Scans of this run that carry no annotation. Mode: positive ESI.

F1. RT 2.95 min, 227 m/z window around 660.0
- 237.0794 [100]
- 80.9553 [84]
- 91.0626 [82]
- 112.8959 [50]
- 201.0735 [44]
- 167.0559 [37]
- 73.0469 [35]
- 371.1012 [35]
- 223.0640 [31]
- 225.0429 [30]
- 355.0699 [29]
- 299.0617 [25]
- 82.9525 [25]
- 100.1157 [25]
- 238.0794 [23]
- 96.9251 [21]
- 104.9936 [21]
- 182.1542 [20]
- 114.8931 [19]
- 147.0031 [19]
- 164.9210 [19]
- 88.9843 [18]

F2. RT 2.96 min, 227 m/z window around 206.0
- 55.0546 [100]
- 100.1156 [91]
- 98.9788 [86]
- 72.9372 [82]
- 62.9293 [77]
- 150.9690 [76]
- 69.0337 [71]
- 132.9583 [54]
- 57.9351 [51]
- 116.9860 [48]
- 56.9651 [47]
- 55.9347 [45]
- 75.0464 [39]
- 95.0535 [39]
- 58.0654 [38]
- 71.0493 [38]
- 64.9274 [37]
- 85.0352 [37]
- 53.0390 [36]
- 83.0931 [36]
- 59.0607 [36]
- 111.0441 [33]

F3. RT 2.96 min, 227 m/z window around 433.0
- 98.9876 [100]
- 59.0607 [93]
- 55.0546 [79]
- 210.1491 [78]
- 215.0973 [51]
- 228.1596 [38]
- 201.0735 [37]
- 337.2126 [31]
- 100.1156 [28]
- 57.0702 [28]
- 91.0595 [24]
- 71.0856 [23]
- 149.0235 [23]
- 281.1079 [22]
- 91.0626 [20]
- 231.0841 [19]
- 395.2157 [18]
- 62.9293 [17]
- 353.0926 [16]
- 67.0544 [16]
- 355.2232 [16]
- 81.0773 [15]

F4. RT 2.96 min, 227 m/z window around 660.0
- 237.0794 [100]
- 91.0626 [86]
- 80.9554 [65]
- 112.8959 [45]
- 73.0469 [41]
- 201.0735 [41]
- 371.1010 [39]
- 167.0557 [37]
- 100.1156 [35]
- 225.0429 [32]
- 223.0637 [30]
- 147.0031 [26]
- 164.9209 [26]
- 355.0699 [25]
- 299.0620 [25]
- 96.9252 [23]
- 104.9937 [22]
- 82.9525 [22]
- 182.1542 [21]
- 88.9843 [21]
- 114.8932 [21]
- 59.0607 [21]

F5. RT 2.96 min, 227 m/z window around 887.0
- 112.8958 [100]
- 80.9553 [76]
- 91.0626 [49]
- 201.0737 [48]
- 96.9252 [43]
- 167.0556 [37]
- 217.0476 [37]
- 114.8932 [33]
- 299.0623 [29]
- 82.9525 [27]
- 73.0469 [26]
- 237.0795 [19]
- 89.1135 [19]
- 239.0953 [18]
- 156.9545 [18]
- 833.2438 [18]
- 225.0429 [16]
- 147.0030 [16]
- 832.2393 [15]
- 98.9226 [15]
- 88.9842 [14]
- 139.9149 [14]

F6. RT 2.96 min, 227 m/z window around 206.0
- 100.1155 [100]
- 55.0546 [87]
- 150.9689 [83]
- 72.9372 [80]
- 62.9293 [80]
- 98.9788 [74]
- 69.0336 [61]
- 116.9860 [49]
- 57.9351 [48]
- 132.9583 [42]
- 83.0931 [41]
- 56.9651 [40]
- 55.9347 [40]
- 95.0535 [39]
- 59.0607 [39]
- 75.0464 [36]
- 71.0492 [36]
- 82.0726 [36]
- 64.9274 [35]
- 58.0654 [32]
- 85.0352 [32]
- 182.1904 [31]

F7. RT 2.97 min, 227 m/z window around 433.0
- 98.9876 [100]
- 59.0607 [89]
- 55.0546 [79]
- 210.1490 [75]
- 215.0973 [51]
- 201.0735 [36]
- 228.1597 [33]
- 337.2124 [28]
- 57.0702 [26]
- 100.1156 [25]
- 91.0594 [22]
- 281.1080 [22]
- 71.0856 [22]
- 149.0235 [21]
- 67.0544 [19]
- 91.0626 [18]
- 231.0840 [18]
- 353.0927 [17]
- 355.2229 [16]
- 62.9293 [16]
- 395.2155 [15]
- 81.0773 [15]

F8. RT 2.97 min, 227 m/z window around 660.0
- 237.0795 [100]
- 80.9553 [90]
- 91.0625 [89]
- 201.0734 [51]
- 112.8958 [46]
- 73.0469 [44]
- 167.0555 [40]
- 225.0430 [37]
- 355.0698 [36]
- 371.1012 [35]
- 299.0617 [32]
- 223.0638 [29]
- 147.0027 [26]
- 82.9525 [26]
- 217.0473 [26]
- 96.9252 [26]
- 182.1541 [26]
- 100.1156 [24]
- 88.9843 [22]
- 204.0866 [20]
- 152.0568 [20]
- 59.0607 [19]

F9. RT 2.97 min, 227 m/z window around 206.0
- 100.1156 [100]
- 55.0546 [94]
- 150.9689 [90]
- 98.9788 [86]
- 72.9372 [84]
- 62.9293 [77]
- 69.0336 [70]
- 132.9584 [63]
- 116.9860 [62]
- 57.9351 [53]
- 55.9347 [51]
- 83.0931 [50]
- 75.0464 [46]
- 85.0352 [42]
- 56.9651 [42]
- 95.0535 [42]
- 82.0726 [42]
- 71.0493 [41]
- 64.9274 [40]
- 58.0654 [38]
- 59.0607 [36]
- 70.0653 [35]

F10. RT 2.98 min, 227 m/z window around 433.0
- 98.9877 [100]
- 59.0607 [89]
- 55.0546 [79]
- 210.1491 [78]
- 215.0974 [50]
- 201.0735 [39]
- 228.1597 [36]
- 337.2124 [30]
- 57.0702 [29]
- 100.1156 [29]
- 149.0235 [25]
- 91.0595 [24]
- 281.1081 [22]
- 71.0856 [22]
- 91.0627 [20]
- 395.2157 [18]
- 355.2229 [18]
- 353.0930 [17]
- 62.9293 [17]
- 67.0544 [16]
- 371.1031 [15]
- 231.0841 [15]

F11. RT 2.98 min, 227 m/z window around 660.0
- 91.0626 [100]
- 80.9553 [94]
- 237.0795 [94]
- 201.0734 [50]
- 112.8958 [48]
- 73.0469 [47]
- 167.0556 [38]
- 299.0621 [33]
- 225.0433 [31]
- 59.0607 [29]
- 147.0033 [28]
- 371.1015 [27]
- 355.0702 [27]
- 82.9524 [26]
- 128.9536 [25]
- 223.0636 [25]
- 100.1155 [24]
- 96.9251 [24]
- 217.0477 [19]
- 599.4012 [19]
- 88.9843 [18]
- 104.9937 [18]

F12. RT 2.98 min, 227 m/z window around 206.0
- 100.1155 [100]
- 55.0546 [88]
- 98.9788 [85]
- 150.9689 [83]
- 72.9372 [80]
- 62.9293 [78]
- 69.0336 [61]
- 116.9859 [55]
- 57.9351 [51]
- 132.9583 [51]
- 55.9347 [45]
- 75.0464 [45]
- 83.0931 [42]
- 95.0535 [42]
- 58.0654 [39]
- 82.0726 [37]
- 56.9651 [36]
- 71.0492 [35]
- 64.9274 [35]
- 70.0652 [33]
- 59.0607 [33]
- 111.0442 [32]

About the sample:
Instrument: Q Exactive HF-X
Sample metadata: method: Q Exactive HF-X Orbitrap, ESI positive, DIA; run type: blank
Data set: MCOH LC-Orbitrap HRMS ESI+ POC Dataset
